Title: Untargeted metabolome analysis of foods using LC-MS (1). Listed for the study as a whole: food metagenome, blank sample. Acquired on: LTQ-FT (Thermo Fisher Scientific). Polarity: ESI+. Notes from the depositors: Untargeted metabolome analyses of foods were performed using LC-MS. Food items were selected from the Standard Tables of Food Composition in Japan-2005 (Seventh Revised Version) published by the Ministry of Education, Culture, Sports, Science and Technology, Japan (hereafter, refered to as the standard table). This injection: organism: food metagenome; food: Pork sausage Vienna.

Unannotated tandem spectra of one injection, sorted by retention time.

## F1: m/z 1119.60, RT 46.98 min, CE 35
634.3768:33 776.6592:46 824.8790:43 827.2938:88 891.7903:91 900.0194:43 1034.4448:53 1047.5260:58 1073.4917:100 1105.1077:29

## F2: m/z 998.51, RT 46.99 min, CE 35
672.1782:27 674.2756:19 874.4512:21 925.0110:21 930.5806:20 931.1927:30 939.1730:19 949.2263:20 954.7708:100 955.5776:26

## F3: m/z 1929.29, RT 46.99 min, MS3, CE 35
1802.1213:14 1834.0989:14 1847.7610:6 1851.7190:6 1863.9092:8 1888.7957:10 1893.1992:4 1905.8894:10 1908.3804:30 1924.6970:100

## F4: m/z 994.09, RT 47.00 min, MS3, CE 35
306.5976:12 540.6838:4 761.5793:32 784.7897:16 844.7578:76 904.7711:7 921.0358:51 924.0348:100 956.9374:12 979.5730:56

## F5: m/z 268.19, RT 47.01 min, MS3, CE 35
212.0363:100 252.2198:6

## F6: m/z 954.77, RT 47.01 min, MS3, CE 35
524.0839:59 795.3065:60 813.9828:55 829.3690:51 849.1923:69 852.5524:57 859.9127:52 899.1971:67 921.6068:100 927.4639:76

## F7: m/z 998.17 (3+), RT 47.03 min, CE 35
930.7502:26 954.4835:42 1031.2473:17 1160.8467:70 1161.7510:14 1331.3252:24 1395.4965:15 1784.3053:16 1979.1149:100 1990.6805:18

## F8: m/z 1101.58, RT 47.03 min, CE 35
956.7732:50 970.2998:17 994.7208:100 997.4634:35 1025.8823:56 1026.6432:18 1062.6737:33 1079.0632:36 1089.3221:19 1090.0071:16

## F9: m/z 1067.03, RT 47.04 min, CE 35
940.5110:32 956.0221:36 984.1519:100 985.9338:28 992.8999:81 993.6665:39 1005.2837:90 1013.9587:51 1022.9762:36 1044.1113:55

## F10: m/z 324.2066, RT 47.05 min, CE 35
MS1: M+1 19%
268.2249:100

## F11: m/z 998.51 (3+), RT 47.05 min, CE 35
930.8105:15 948.7668:9 954.4436:15 1160.6761:13 1161.5005:16 1331.4432:9 1972.2996:18 1984.2687:12 1988.6095:100 1997.8541:18

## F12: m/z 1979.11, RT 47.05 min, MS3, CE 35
1810.2117:32 1811.1086:34 1851.5374:69 1890.4949:58 1937.2585:24 1938.0583:24 1966.9653:82 1970.8196:35 1971.5593:100 1976.6223:32

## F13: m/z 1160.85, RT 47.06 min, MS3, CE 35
785.0424:61 1009.5232:78 1018.5371:100 1032.5479:63 1066.9890:48 1096.9326:56 1118.0657:100 1125.9493:69 1129.6217:37 1143.1984:57

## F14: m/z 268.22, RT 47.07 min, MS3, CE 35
212.0553:100 252.1677:6

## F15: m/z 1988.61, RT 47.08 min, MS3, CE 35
1709.2854:14 1869.3269:10 1910.7026:38 1921.5515:10 1925.7151:16 1952.0891:64 1962.9490:32 1969.0920:100 1971.6624:14 1986.6658:15

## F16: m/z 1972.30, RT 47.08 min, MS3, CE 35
1857.1824:3 1875.9299:58 1887.9087:3 1903.3879:5 1913.8137:8 1944.2690:43 1953.2124:3 1956.7249:4 1959.7578:100 1962.1628:11

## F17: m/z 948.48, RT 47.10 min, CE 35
532.4911:26 730.5154:28 778.1256:16 859.8080:58 880.2342:100 882.0479:24 901.6727:39 903.1786:34 904.0676:15 919.6772:66

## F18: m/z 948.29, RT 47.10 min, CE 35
880.9990:63 893.7047:100 901.8965:59 906.5728:24 909.4863:64 910.9541:32 913.2348:28 928.0447:67 929.8635:25 932.1146:29

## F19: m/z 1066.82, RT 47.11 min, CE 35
930.2931:12 963.6039:10 981.7773:14 991.1548:11 992.8796:25 993.7549:11 1005.1617:100 1006.0199:17 1013.8756:17 1038.4064:15

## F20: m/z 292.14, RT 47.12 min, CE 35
193.1398:18 210.1278:3 227.1347:100 257.1937:5 275.2252:7

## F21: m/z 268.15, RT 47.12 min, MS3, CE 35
212.1278:100 252.0628:11

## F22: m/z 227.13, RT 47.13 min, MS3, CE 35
110.0533:9 137.8014:6 155.9344:4 180.1647:8 209.1389:28 210.0796:100

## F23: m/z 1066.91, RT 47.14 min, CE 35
638.4854:5 775.1257:14 983.6260:64 985.7164:32 993.1573:100 998.6138:17 1005.2910:66 1005.8975:29 1014.3499:52 1023.1682:6

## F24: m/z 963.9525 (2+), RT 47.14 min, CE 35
548.4548:62 619.4059:24 690.4250:14 1023.7139:15 1308.3981:39 1379.4086:100 1380.2255:27 1856.2747:41 1870.8407:95 1872.6200:31

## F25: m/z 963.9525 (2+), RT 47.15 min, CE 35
651.8100:9 917.4508:7 1162.5144:14 1237.5342:7 1379.6185:11 1697.7130:8 1822.8108:28 1898.1322:100 1911.7728:8 1915.1125:12

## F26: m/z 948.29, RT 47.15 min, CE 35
781.3128:19 870.9575:17 874.6836:45 891.1100:16 893.6232:22 901.5969:38 909.6535:48 922.9068:28 925.4014:100 932.8181:22

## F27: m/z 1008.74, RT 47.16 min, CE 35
793.4380:20 853.5188:15 895.6536:32 944.7594:36 980.1727:22 982.0698:100 983.5801:42 986.7937:25 990.3430:16 993.6490:67

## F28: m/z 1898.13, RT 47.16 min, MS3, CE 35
1404.0054:33 1499.3093:100 1734.3346:33 1752.4764:33 1836.5284:41 1855.4918:31 1876.0480:42 1879.6073:32 1887.6388:31 1890.1741:51

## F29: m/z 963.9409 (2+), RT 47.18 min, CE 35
548.4689:62 733.0609:13 904.1350:16 1051.2681:16 1171.3960:13 1237.2122:14 1308.3856:15 1379.3381:100 1822.9309:37 1886.5201:24

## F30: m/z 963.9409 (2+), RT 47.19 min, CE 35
548.3584:29 619.4616:9 904.3414:7 1051.2744:12 1308.4823:17 1379.4327:50 1854.8367:8 1914.6034:7 1917.2648:100 1925.7125:8

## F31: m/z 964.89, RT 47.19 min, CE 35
548.4342:100 549.4316:44 619.3564:19 620.4479:45 653.0105:22 690.7066:22 791.1671:23 795.3943:13 877.5123:14 904.1854:72

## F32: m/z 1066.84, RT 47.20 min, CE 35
926.0914:48 973.2853:42 984.1232:63 984.8949:54 993.5840:82 1002.9678:47 1005.4553:75 1006.3108:51 1013.8942:100 1042.7975:38

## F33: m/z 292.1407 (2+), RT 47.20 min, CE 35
193.0892:16 227.0432:90 228.9492:3 243.2633:3 257.0304:6 274.4120:23 275.2289:9 357.0250:100

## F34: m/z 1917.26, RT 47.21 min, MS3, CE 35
1830.5620:10 1871.0449:3 1913.3965:100

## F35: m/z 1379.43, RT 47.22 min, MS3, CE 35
440.9235:46 491.1066:25 610.4037:100

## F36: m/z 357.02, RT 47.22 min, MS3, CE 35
178.9364:5 193.0897:100

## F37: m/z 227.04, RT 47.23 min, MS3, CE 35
110.0459:4 137.7267:3 156.3844:5 180.0430:11 209.1553:28 210.0972:100

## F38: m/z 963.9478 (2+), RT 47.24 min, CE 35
548.3893:77 867.6512:17 930.4117:44 933.8675:21 937.1543:19 1067.5586:20 1308.2661:14 1379.3119:100 1752.3134:13 1845.1942:50

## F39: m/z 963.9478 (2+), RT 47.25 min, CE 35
548.3818:74 619.5898:17 904.4051:12 1023.6035:9 1237.3755:7 1308.3197:37 1378.7028:8 1379.3429:100 1380.5050:8 1887.5773:10

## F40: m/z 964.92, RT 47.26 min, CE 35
548.4467:100 549.6179:27 619.4638:9 620.4933:7 823.2278:8 904.2593:20 905.5783:16 931.6058:7 938.9038:8 952.2759:9

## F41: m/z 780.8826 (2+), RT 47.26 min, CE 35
493.2019:23 724.1728:24 762.8384:18 853.3527:37 854.9380:12 966.5358:13 1068.5647:100 1249.5365:14 1264.6146:36 1379.3365:11

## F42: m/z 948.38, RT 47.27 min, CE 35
609.4757:12 812.8569:24 846.9337:19 882.7318:100 910.1343:64 910.8669:38 922.2703:21 925.9015:31 929.8113:11 931.0732:17

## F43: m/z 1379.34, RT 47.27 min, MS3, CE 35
403.3182:53 677.4443:100 1039.3115:39 1285.0974:55

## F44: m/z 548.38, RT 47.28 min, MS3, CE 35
175.1452:29 233.5198:14 253.5431:13 261.1611:47 276.9368:11 374.2140:16 451.5483:10 487.5748:8 530.3844:48 531.3749:100

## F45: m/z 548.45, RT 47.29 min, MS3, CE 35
233.0090:9 252.9082:17 261.1040:16 374.1331:56 415.7795:19 435.6443:12 514.3082:34 530.8457:84 531.6041:100 532.4000:9

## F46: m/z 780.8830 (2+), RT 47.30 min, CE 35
493.4612:21 766.4692:25 768.2364:21 853.6153:18 929.7908:14 966.5715:28 1068.5199:100 1249.6367:10 1264.8916:56 1379.4938:23

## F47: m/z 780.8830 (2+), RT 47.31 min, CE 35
493.2584:29 762.8472:15 853.3780:13 966.4753:10 1068.4448:100 1069.4395:17 1249.5352:10 1264.6012:32 1265.6919:17 1379.5459:15

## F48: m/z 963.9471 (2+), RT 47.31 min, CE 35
548.4043:13 619.5649:6 832.9128:8 914.9301:6 947.4390:10 1058.5192:12 1379.3182:26 1848.5214:12 1857.2366:10 1859.6887:100

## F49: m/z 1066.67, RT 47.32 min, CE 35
563.5822:14 852.6134:22 974.6650:47 975.8475:100 978.6501:15 1006.1244:54 1014.3694:93 1023.3612:53 1050.0026:52 1052.8004:54

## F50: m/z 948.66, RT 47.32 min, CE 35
812.7547:37 880.8196:28 882.9203:100 894.0020:52 899.6166:21 901.2605:28 902.1473:33 909.1552:41 910.4083:22 926.0058:65

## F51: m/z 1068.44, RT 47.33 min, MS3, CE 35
519.9883:7 636.2881:7 729.1436:6 870.5052:6 937.5292:14 996.5769:15 1024.6255:32 1032.3986:31 1040.2212:11 1050.5552:100

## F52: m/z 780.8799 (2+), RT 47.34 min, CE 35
493.3162:18 705.6120:10 763.0311:8 812.9131:8 853.5153:11 856.3362:19 966.4714:12 1068.4509:100 1264.5941:26 1379.6998:20

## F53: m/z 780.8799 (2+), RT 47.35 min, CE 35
297.1812:12 493.2880:32 708.3947:25 853.5083:20 1068.4946:100 1069.6819:27 1249.6016:22 1264.7719:37 1265.7979:16 1379.5356:14

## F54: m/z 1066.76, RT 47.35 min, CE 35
966.0692:28 975.7991:25 983.2644:17 992.8975:100 1001.5002:20 1005.2941:19 1005.9719:32 1022.9436:85 1038.6127:23 1053.5149:27

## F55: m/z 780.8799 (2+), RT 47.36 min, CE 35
493.3994:32 494.3998:18 708.4500:17 967.4954:16 1068.4556:42 1069.3906:100 1070.6478:16 1250.5372:19 1265.7462:46 1380.8500:19

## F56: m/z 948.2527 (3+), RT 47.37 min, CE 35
901.8500:49 993.2148:29 1005.6962:41 1014.0972:37 1023.2151:57 1073.9622:33 1082.2212:31 1092.3762:51 1100.6973:45 1989.9144:100

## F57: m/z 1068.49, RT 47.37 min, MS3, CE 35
535.3531:7 607.3190:5 703.5197:6 757.3804:7 949.3667:9 1006.3514:7 1014.5862:5 1032.5863:5 1040.6636:9 1050.6467:100

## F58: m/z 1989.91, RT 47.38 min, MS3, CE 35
973.3037:12 1815.5652:11 1908.4353:14 1930.1362:13 1934.8704:100 1940.7615:10 1947.0671:69 1949.7180:18 1953.9561:36 1979.3528:10

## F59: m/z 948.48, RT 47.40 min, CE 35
812.9339:60 874.5577:99 880.2964:60 883.0029:98 893.8011:100 901.8916:90 911.8412:67 932.8511:47 934.0801:92 937.1318:41

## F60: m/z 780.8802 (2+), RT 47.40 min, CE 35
297.1074:7 493.3295:24 708.4229:10 826.8217:7 966.4648:8 1068.4104:100 1069.5388:16 1249.6810:9 1264.6368:39 1379.6893:11

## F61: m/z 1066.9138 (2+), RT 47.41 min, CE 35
990.7277:14 1134.8219:43 1148.6394:28 1158.9646:32 1169.1624:100 1899.1849:50 1954.9589:38 1973.9918:17 1977.5699:69 1981.5763:16

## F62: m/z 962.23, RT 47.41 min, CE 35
637.0936:46 768.7474:100 860.5850:74 900.5059:55 920.1821:59 925.0425:37 935.0769:57 939.6190:41 940.9580:42 951.1873:67

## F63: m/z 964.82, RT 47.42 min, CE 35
548.4919:100 549.4258:54 619.7285:30 668.1135:27 678.9399:30 915.5350:56 939.4824:30 943.9276:87 946.4756:77 947.4057:58

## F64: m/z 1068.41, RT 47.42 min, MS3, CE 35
397.0278:18 470.3773:16 524.2015:14 607.4890:33 615.6036:16 840.4022:17 963.2307:19 967.7463:19 1033.0631:23 1050.5286:100

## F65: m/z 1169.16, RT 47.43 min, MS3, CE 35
436.7541:8 443.3333:7 606.4410:10 985.4097:6 1044.9263:15 1073.6699:8 1134.8297:100 1136.4324:18 1140.4182:30 1148.8711:34

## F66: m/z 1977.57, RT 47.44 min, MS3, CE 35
1740.7720:15 1838.6597:8 1886.9937:23 1919.3865:12 1920.1226:11 1929.9629:33 1941.5481:11 1951.2566:19 1958.0698:100 1967.9949:59

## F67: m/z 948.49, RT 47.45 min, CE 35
880.5136:100 893.7309:71 895.7564:16 901.3739:68 902.1028:28 904.8239:23 909.2486:94 919.6727:26 928.5356:53 938.5522:16

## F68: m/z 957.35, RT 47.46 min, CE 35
350.1197:18 355.4043:18 752.8084:49 781.0641:23 821.0753:30 842.0703:17 884.8780:27 902.4952:100 908.6570:16 924.2496:19

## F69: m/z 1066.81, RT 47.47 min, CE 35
962.9261:32 975.2122:27 983.8026:53 993.7659:21 996.2441:20 1005.2438:43 1011.7971:29 1014.0609:77 1019.8840:22 1023.1754:100

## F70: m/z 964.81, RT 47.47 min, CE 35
547.4288:41 618.1332:50 803.2891:44 830.1432:62 850.7526:55 907.7581:100 915.0554:82 935.5065:65 945.3943:37 946.5569:94

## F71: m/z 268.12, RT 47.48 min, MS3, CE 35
212.1056:100 252.2010:7

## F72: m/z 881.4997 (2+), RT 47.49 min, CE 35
535.3344:10 552.4162:17 648.3493:20 665.4529:30 1097.6746:100 1098.6039:45 1099.7153:11 1210.8126:25 1211.7811:16 1324.8121:10

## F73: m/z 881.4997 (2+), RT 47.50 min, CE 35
439.3804:6 552.2896:12 648.3821:19 665.4623:17 863.9979:7 1097.6609:100 1098.7397:29 1210.7993:34 1211.9199:7 1323.8317:14

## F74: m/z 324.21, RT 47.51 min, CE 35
268.1624:100

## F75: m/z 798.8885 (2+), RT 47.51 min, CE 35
613.4149:44 657.9497:17 752.8515:100 765.0085:19 766.8010:21 774.4642:28 880.5535:32 889.3630:18 984.3891:63 1173.5054:19

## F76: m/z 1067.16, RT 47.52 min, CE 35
940.4877:38 977.6724:6 981.9019:18 983.8545:15 993.2510:62 1005.4127:67 1014.0465:100 1015.8296:5 1017.5044:17 1023.2202:55

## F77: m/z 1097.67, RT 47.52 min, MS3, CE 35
758.5503:17 827.6395:9 855.6365:11 924.4691:12 943.7253:7 966.6121:17 984.5325:90 1055.6350:8 1080.5442:100 1081.6625:7

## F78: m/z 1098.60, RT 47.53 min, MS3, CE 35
758.4766:23 759.5657:21 950.6129:17 966.4774:17 967.6729:36 968.7343:35 984.6008:76 985.6198:100 1080.7126:47 1081.6760:69

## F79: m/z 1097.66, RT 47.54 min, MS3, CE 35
758.4601:44 810.5070:17 827.4154:17 943.5903:22 949.5282:22 966.5620:50 984.6255:52 1019.5527:25 1079.7026:17 1080.6646:100

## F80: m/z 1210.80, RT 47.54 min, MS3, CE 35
712.5210:26 871.8571:24 887.6243:25 888.2261:18 1000.6201:59 1051.3036:13 1079.5713:44 1097.6188:58 1192.4980:100 1193.7588:71

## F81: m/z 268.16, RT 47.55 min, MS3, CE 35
212.1250:100 252.1810:5

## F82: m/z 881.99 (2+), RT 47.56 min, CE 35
439.2397:10 552.3033:10 648.3907:22 665.3948:31 864.4020:10 1097.6604:100 1098.6514:63 1210.7839:35 1211.8191:16 1323.7614:12

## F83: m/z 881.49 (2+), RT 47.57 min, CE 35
535.2950:8 637.4066:6 648.3706:21 665.4491:18 864.4751:9 1097.6484:100 1098.6978:38 1210.7014:33 1211.6279:8 1323.8873:13

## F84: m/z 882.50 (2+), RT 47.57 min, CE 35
439.2892:14 648.4189:29 665.3873:25 666.4496:11 1097.6553:100 1098.6658:81 1099.7646:24 1210.7385:32 1211.7034:28 1324.7911:13

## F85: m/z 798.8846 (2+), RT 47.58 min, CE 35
613.3033:94 752.5081:27 773.4650:16 774.2664:13 776.7703:12 874.6896:12 926.1334:18 984.0417:23 984.6455:100 1154.4928:34

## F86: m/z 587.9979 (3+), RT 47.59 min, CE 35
388.2596:29 549.5114:100 552.3067:23 605.9150:30 648.3918:9 665.5316:55 775.6057:34 815.9820:9 819.4799:11 987.5179:27

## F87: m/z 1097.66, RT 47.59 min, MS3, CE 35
602.4259:7 758.5741:9 921.4856:7 926.7634:8 949.6320:7 966.7933:29 984.6776:100 1019.5219:8 1079.6104:21 1080.7073:72

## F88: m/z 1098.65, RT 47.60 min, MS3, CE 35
741.6312:13 758.6160:26 811.7649:16 950.4395:12 967.4491:33 984.5607:17 985.6593:100 1079.6520:17 1081.0510:37 1081.7559:65

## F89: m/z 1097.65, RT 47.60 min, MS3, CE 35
645.5975:6 758.6111:12 775.5325:10 924.5438:14 966.5452:35 983.9546:22 984.6128:100 1055.7107:7 1079.6299:13 1080.6555:76

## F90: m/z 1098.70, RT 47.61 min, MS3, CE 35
573.3522:13 632.6381:11 645.2650:9 776.6959:17 793.7026:12 811.1626:9 925.7736:12 927.5886:9 985.5690:15 1081.4766:100

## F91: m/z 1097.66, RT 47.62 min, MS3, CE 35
488.1003:10 758.5198:16 775.3354:14 966.6677:46 984.4821:100 1019.7805:8 1063.5582:10 1079.7390:10 1080.7073:69 1081.6448:9

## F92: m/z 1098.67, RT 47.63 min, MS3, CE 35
515.4551:14 759.5455:20 856.0381:13 944.5356:13 950.4695:14 967.6316:23 984.5120:23 985.5337:100 1081.6626:88 1082.5416:15

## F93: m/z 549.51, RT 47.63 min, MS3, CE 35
181.0136:9 288.4277:22 295.1136:14 323.0320:64 388.7870:17 435.3546:12 436.2173:11 472.3742:100 483.8295:13 500.8968:46

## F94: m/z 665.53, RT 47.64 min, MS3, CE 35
327.3262:4 439.3364:7 550.4313:6 631.5598:9 637.5545:10 648.3327:100 648.9942:3

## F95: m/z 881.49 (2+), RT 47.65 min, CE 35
439.3546:7 631.3620:6 648.3004:19 665.4866:24 987.6187:6 1097.6978:100 1098.7104:29 1210.6962:27 1211.7349:11 1323.7946:11

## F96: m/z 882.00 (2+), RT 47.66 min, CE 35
439.2709:8 648.4219:24 665.3514:25 775.4418:7 1097.6655:100 1098.6617:54 1210.7422:28 1211.7067:15 1323.7714:16 1324.7584:8

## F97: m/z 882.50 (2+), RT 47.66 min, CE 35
439.2713:17 648.4229:26 665.4377:33 666.3818:12 1097.7051:90 1098.6516:100 1099.6702:28 1210.7385:26 1211.7538:36 1324.1157:13

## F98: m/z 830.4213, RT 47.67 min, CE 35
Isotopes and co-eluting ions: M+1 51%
284.2585:19 506.2524:86 590.3961:13 608.3979:14 647.4997:40 665.4499:28 674.4340:100 794.2061:10 797.5112:13 812.5457:22

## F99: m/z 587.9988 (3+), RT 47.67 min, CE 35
388.2957:26 494.3890:11 549.5522:100 552.3098:24 606.0906:33 665.3720:64 666.4612:10 738.1127:11 775.5599:35 987.5329:17

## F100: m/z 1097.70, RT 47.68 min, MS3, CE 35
758.3911:15 775.5679:18 855.5867:21 924.5443:19 966.5422:36 984.0239:28 984.6425:100 1055.6685:13 1079.8385:29 1080.6559:77

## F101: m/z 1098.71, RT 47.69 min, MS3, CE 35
571.4894:24 732.2943:18 735.1901:18 830.7180:18 925.5475:24 967.5292:44 985.0454:37 985.6938:100 1080.5404:18 1081.6968:88

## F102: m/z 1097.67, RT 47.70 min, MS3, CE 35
758.5068:27 924.5082:9 926.7440:15 966.5232:32 967.5776:9 984.7085:100 1000.7026:7 1063.8536:9 1079.4862:9 1080.5750:95

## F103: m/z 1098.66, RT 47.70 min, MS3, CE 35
759.2808:16 927.6549:8 939.7264:9 950.4644:16 966.4846:6 967.3296:20 984.6074:13 985.6726:48 1001.7429:8 1081.7012:100

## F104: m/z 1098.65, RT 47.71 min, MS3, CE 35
294.8744:18 776.7298:19 925.8462:57 944.5867:23 967.7025:48 984.7426:24 985.6116:23 1024.8536:17 1061.9352:26 1081.5139:100

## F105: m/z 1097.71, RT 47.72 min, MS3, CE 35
662.9281:7 758.5444:21 949.7043:9 966.5883:30 967.5308:9 984.6008:100 985.5354:8 1055.4385:8 1079.8953:38 1080.7319:65

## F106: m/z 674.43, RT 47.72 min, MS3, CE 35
284.0577:9 424.1447:3 452.1672:19 481.5280:3 506.3173:100 509.2839:17 514.4048:4 656.4935:19

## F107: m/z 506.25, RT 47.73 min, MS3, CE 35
211.1285:4 244.2173:5 255.9420:10 284.2455:100 290.2109:13 341.2047:24 409.4341:16 419.1497:5 488.2816:16

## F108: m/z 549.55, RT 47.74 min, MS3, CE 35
295.0404:29 295.6982:17 323.2856:72 388.4112:100 406.9279:47 434.3112:13 444.6282:17 472.5949:23 501.1742:98 540.6979:71

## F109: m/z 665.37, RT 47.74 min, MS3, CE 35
193.8236:3 439.2389:9 440.0956:4 550.6743:7 552.5884:5 604.3796:4 631.3125:37 637.7399:7 648.3942:100

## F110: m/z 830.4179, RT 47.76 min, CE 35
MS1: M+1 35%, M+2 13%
284.0875:15 506.3018:100 580.5683:7 608.5579:24 647.4646:19 665.4615:12 674.4280:66 784.6252:9 794.6684:8 812.4986:21

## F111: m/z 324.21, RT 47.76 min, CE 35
268.2109:100

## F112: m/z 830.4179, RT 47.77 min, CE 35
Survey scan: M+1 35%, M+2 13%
284.1263:18 506.2800:100 507.3658:29 608.3214:21 647.4832:13 665.3942:27 674.4914:43 675.4598:28 812.4681:16 813.5403:11

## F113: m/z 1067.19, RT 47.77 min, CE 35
916.2466:18 940.4198:24 950.4500:15 981.9331:35 986.5559:22 993.1243:100 1005.5286:65 1014.1610:51 1023.2880:56 1043.3241:28

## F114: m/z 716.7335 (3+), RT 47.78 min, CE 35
668.0341:100 951.5605:74 952.4527:55 1001.1140:53 1001.7263:71 1061.6302:53 1087.6821:83 1889.0774:80 1929.8904:72 1981.5891:92

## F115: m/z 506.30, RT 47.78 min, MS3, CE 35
224.1426:3 255.9744:5 266.0005:5 284.1752:100 341.1859:12 409.1768:9 419.3415:14 460.4395:4 488.3548:22

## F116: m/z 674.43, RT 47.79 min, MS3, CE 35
284.1168:11 452.3320:9 467.3055:3 506.4654:100 509.2795:3 530.7731:21

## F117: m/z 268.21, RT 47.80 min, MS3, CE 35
212.0533:100 252.2328:6

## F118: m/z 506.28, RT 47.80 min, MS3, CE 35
256.1808:5 284.1120:100 290.0547:8 341.1038:24 359.4556:4 409.1284:8 419.2556:5 460.5882:4 488.3211:28
